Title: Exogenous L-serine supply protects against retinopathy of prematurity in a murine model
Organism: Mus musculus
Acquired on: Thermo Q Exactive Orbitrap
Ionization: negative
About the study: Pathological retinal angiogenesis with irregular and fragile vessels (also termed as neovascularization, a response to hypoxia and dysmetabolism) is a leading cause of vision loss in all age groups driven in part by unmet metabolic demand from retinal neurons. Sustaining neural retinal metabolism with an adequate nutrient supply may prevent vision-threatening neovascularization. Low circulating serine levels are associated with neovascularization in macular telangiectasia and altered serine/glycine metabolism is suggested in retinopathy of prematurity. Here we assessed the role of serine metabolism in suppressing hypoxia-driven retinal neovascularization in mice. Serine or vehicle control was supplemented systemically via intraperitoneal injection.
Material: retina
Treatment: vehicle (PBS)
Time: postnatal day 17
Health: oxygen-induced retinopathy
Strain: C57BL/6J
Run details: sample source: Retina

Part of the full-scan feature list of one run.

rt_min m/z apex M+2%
21.76 72.9684 3.2e5 -
21.79 95.9843 5.5e5 -
21.79 276.8524 2.6e5 -
21.81 220.8858 1.9e6 13
21.81 194.9065 1.4e5 -
21.83 182.9299 8.1e5 -
21.83 139.9741 3.0e5 -
21.83 342.8241 2.6e5 -
21.89 288.8944 1.2e5 -
21.91 162.9585 4.4e6 1
21.91 204.9118 4.0e6 6
21.91 244.9045 2.7e6 6
21.91 228.9305 2.1e6 1
21.91 122.9661 2.0e6 1
21.91 178.9326 2.0e6 6
21.91 188.9379 1.9e6 1
21.91 100.9842 1.5e6 -
21.91 138.9400 1.5e6 5
21.91 310.8763 1.2e6 6
21.91 260.8785 1.2e6 -
21.91 326.8502 8.1e5 12
21.91 140.9766 7.1e5 -
21.91 350.8687 6.7e5 5
21.91 166.9559 5.7e5 2
21.91 184.9665 5.0e5 -
21.91 294.9023 4.9e5 2
21.91 366.8426 4.6e5 13
21.91 268.9231 3.8e5 -
21.91 416.8404 3.4e5 7
21.91 334.8948 3.4e5 -
21.91 432.8144 2.9e5 13
21.91 144.9740 2.5e5 -
21.91 284.8971 1.9e5 -
21.91 80.0105 1.5e5 -
21.91 96.9869 1.5e5 -
21.91 262.8766 1.4e5 -
21.91 448.7883 1.4e5 -
21.91 400.8664 1.3e5 -
21.94 206.9484 1.7e5 -
21.94 382.8168 1.7e5 -
21.96 156.9506 2.1e5 -
21.96 200.9405 1.7e5 -
22.04 194.9065 1.1e5 -
22.36 95.9788 1.3e5 -
22.39 145.0967 1.2e6 -
22.45 153.1110 1.6e5 -
22.59 131.0811 1.1e5 -
22.64 173.1029 4.3e5 -
22.64 183.1112 2.4e5 -
22.73 114.9349 1.5e5 -
22.82 114.9349 1.4e5 -
24.64 194.9044 1.5e5 -
